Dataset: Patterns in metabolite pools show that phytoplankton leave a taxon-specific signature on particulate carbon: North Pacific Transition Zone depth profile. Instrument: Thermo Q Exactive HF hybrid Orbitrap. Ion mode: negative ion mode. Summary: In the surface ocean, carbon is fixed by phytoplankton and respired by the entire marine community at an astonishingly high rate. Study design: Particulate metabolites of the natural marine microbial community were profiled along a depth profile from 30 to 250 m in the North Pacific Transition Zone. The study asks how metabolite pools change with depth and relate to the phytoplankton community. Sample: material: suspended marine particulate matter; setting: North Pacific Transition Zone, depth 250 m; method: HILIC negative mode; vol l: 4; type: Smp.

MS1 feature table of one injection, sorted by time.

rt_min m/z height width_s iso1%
6.07 92.024 2.7e5 5 -
6.07 82.029 2.2e5 8 -
6.08 216.830 8.3e4 5 -
6.12 227.567 2.1e5 16 -
6.12 227.202 1.5e5 16 -
6.13 60.957 4.1e5 32 -
6.13 61.009 2.0e5 15 -
6.15 158.008 1.0e5 6 -
6.15 102.055 1.0e5 13 -
6.16 196.867 1.3e5 41 -
6.19 199.170 1.1e5 15 -
6.22 60.974 1.5e5 35 -
6.24 60.957 3.3e5 29 -
6.24 381.204 2.4e5 39 -
6.24 160.911 1.6e5 67 -
6.25 61.010 1.8e5 15 -
6.27 154.087 1.4e5 31 -
6.31 127.896 9.4e4 13 -
6.33 61.003 2.4e5 8 -
6.34 95.979 1.9e5 39 -
6.37 135.944 3.8e5 199 -
6.37 60.975 2.0e5 7 -
6.37 123.056 1.9e5 8 -
6.37 562.876 8.1e4 7 -
6.39 61.027 3.9e5 40 -
6.39 76.969 2.6e5 19 -
6.39 193.066 1.8e5 11 -
6.39 227.202 1.1e5 43 -
6.40 111.019 7.5e4 6 -
6.43 61.008 1.7e5 9 -
6.43 213.073 1.3e5 21 -
6.45 137.940 2.0e5 13 -
6.45 167.053 1.3e5 13 -
6.45 268.072 1.1e5 12 -
6.46 250.037 9.3e4 5 -
6.49 88.003 1.1e5 12 -
6.51 95.979 1.9e5 40 -
6.51 100.039 1.2e5 33 -
6.51 164.035 9.7e4 7 -
6.52 102.055 1.1e5 21 -
6.54 157.015 1.9e5 15 -
6.56 421.169 8.4e4 9 -
6.60 100.960 2.0e5 79 -
6.62 61.004 2.0e5 6 -
6.62 61.008 1.8e5 6 -
6.63 145.051 3.0e5 15 -
6.63 82.029 2.3e5 20 -
6.63 92.024 2.3e5 13 -
6.63 114.019 1.4e5 6 -
6.65 61.009 2.0e5 34 -
6.65 81.045 1.4e5 4 -
6.68 169.098 2.7e5 144 -
6.68 60.974 2.1e5 45 -
6.69 157.015 1.5e5 10 -
6.69 284.268 1.1e5 24 -
6.75 132.056 4.3e5 9 -
6.75 91.029 3.0e5 20 -
6.77 61.027 3.5e5 24 -
6.77 216.831 1.3e5 25 -
6.77 154.087 1.3e5 14 -
6.78 61.036 3.1e5 18 -
6.78 110.035 1.2e5 12 -
6.78 112.985 9.2e4 10 -
6.80 120.056 2.1e5 19 -
6.80 348.870 1.4e5 21 -
6.80 110.024 9.6e4 8 -
6.81 173.045 1.3e5 6 -
6.81 143.071 1.3e5 11 -
6.83 268.072 1.1e5 5 -
6.84 130.930 1.3e5 7 -
6.84 187.061 1.1e5 15 -
6.86 61.998 2.2e5 18 -
6.86 196.867 1.2e5 10 -
6.86 249.970 1.1e5 17 -
6.87 98.024 1.1e5 12 -
6.89 61.027 3.2e5 28 -
6.89 227.562 2.1e5 24 -
6.90 98.966 9.8e4 6 -
6.92 119.034 1.0e5 11 -
6.93 129.055 1.4e5 100 -
6.95 61.036 3.0e5 13 -
6.95 101.023 1.5e5 102 -
6.95 102.055 1.3e5 12 -
6.95 112.998 1.3e5 17 -
6.95 151.039 9.4e4 6 -
7.01 421.169 1.4e5 28 -
7.01 127.896 1.3e5 5 -
7.02 60.979 2.1e5 18 -
7.02 302.035 1.1e5 12 -
7.02 104.042 9.7e4 14 -
7.02 199.170 9.7e4 13 -
7.04 249.970 1.0e5 5 -
7.05 156.066 9.6e4 19 -
7.11 112.998 1.6e5 24 -
7.13 137.035 9.1e4 5 -
7.14 123.055 2.4e5 8 -
7.14 92.024 1.6e5 12 -
7.14 140.071 1.1e5 5 -
7.16 61.003 3.9e5 6 -
7.16 173.045 1.3e5 32 -
7.16 158.008 1.3e5 29 -
7.16 111.019 9.6e4 6 -
7.18 61.036 2.6e5 12 -
7.21 60.980 1.7e5 11 -
7.21 227.202 1.1e5 5 -
7.24 103.998 9.2e4 6 -
7.25 61.009 1.8e5 25 -
7.25 127.897 1.4e5 23 -
7.25 154.087 1.0e5 4 -
7.28 328.906 1.4e5 20 -
7.28 164.035 1.1e5 12 -
7.30 60.974 1.8e5 23 -
7.30 136.051 1.8e5 8 -
7.30 129.091 1.7e5 26 -
7.30 121.051 1.1e5 11 -
7.30 104.042 1.1e5 7 -
7.30 171.067 8.5e4 4 -
7.31 284.268 1.1e5 9 -
7.33 61.004 3.0e5 25 -
7.33 145.051 2.6e5 7 -
7.33 100.985 2.0e5 35 -
7.33 148.051 1.3e5 8 -
7.33 111.019 1.1e5 12 -
7.33 168.058 8.3e4 9 -
7.34 61.027 3.6e5 32 -
7.34 250.037 1.3e5 30 -
7.40 256.086 2.5e5 73 -
7.40 184.109 1.2e5 6 -
7.40 205.832 8.6e4 6 -
7.42 120.056 2.8e5 11 -
7.42 178.072 2.7e5 16 -
7.42 105.045 1.7e5 6 -
7.42 163.062 1.7e5 11 -
7.42 187.061 1.1e5 7 -
7.42 150.067 9.2e4 7 -
7.45 214.833 3.6e5 73 -
7.45 130.930 1.8e5 17 -
7.45 302.036 1.0e5 5 -
7.46 134.035 2.3e5 5 -
7.46 199.170 1.2e5 7 -
7.46 227.202 1.0e5 6 -
7.46 158.911 1.0e5 5 -
7.49 140.071 1.6e5 14 -
7.49 562.875 9.4e4 19 -
7.51 131.084 2.0e5 17 -
7.51 116.071 1.4e5 20 -
7.53 88.003 1.7e5 60 -
7.55 227.561 2.2e5 17 -
7.55 163.062 1.3e5 14 -
7.55 112.985 1.1e5 12 -
7.58 110.035 2.5e5 11 -
7.58 61.005 2.3e5 20 -
7.58 134.035 1.9e5 19 -
7.58 81.045 1.6e5 33 -
7.58 60.973 1.6e5 11 -
7.60 61.027 3.7e5 7 -
7.61 60.980 2.2e5 11 -
7.61 80.916 1.3e5 6 -
7.63 136.051 3.2e5 7 -
7.63 92.024 3.2e5 10 -
7.63 151.062 2.4e5 17 -
7.63 124.051 2.4e5 13 -
7.63 171.067 2.2e5 18 -
7.63 107.043 1.8e5 8 -
7.64 102.055 1.5e5 34 -
7.64 256.237 1.4e5 32 -
7.64 250.037 1.1e5 9 -
7.66 60.957 4.0e5 33 -
7.66 91.039 1.6e5 26 -
7.66 213.073 1.5e5 57 -
7.66 79.956 1.4e5 45 -
7.67 346.873 2.9e5 60 -
7.67 125.899 2.8e5 37 -
7.69 61.010 1.7e5 17 -
7.69 140.071 1.0e5 6 -
7.70 124.991 3.3e5 11 -
7.70 98.966 1.2e5 9 -
7.73 80.916 1.1e5 6 -
7.78 61.003 2.6e5 12 -
7.79 61.036 4.3e5 10 -
7.79 381.204 1.2e5 12 -
7.82 145.051 4.6e5 8 -
7.82 171.067 2.7e5 7 -
7.82 157.050 1.6e5 10 -
7.84 226.054 1.6e5 12 -
7.85 107.933 2.1e5 50 -
7.85 238.109 1.2e5 13 -
7.87 216.830 1.8e5 68 -
7.90 98.024 1.5e5 63 -
7.93 194.868 2.5e5 38 -
7.94 61.009 2.0e5 18 -
7.94 98.966 1.3e5 10 -
7.94 112.985 1.2e5 5 -
7.96 82.029 3.4e5 5 -
7.96 92.024 2.1e5 7 -
7.96 81.045 1.8e5 12 -
7.97 61.027 3.4e5 19 -
8.00 101.023 1.7e5 15 -
8.00 61.037 1.6e5 7 -
8.00 157.015 1.6e5 17 -
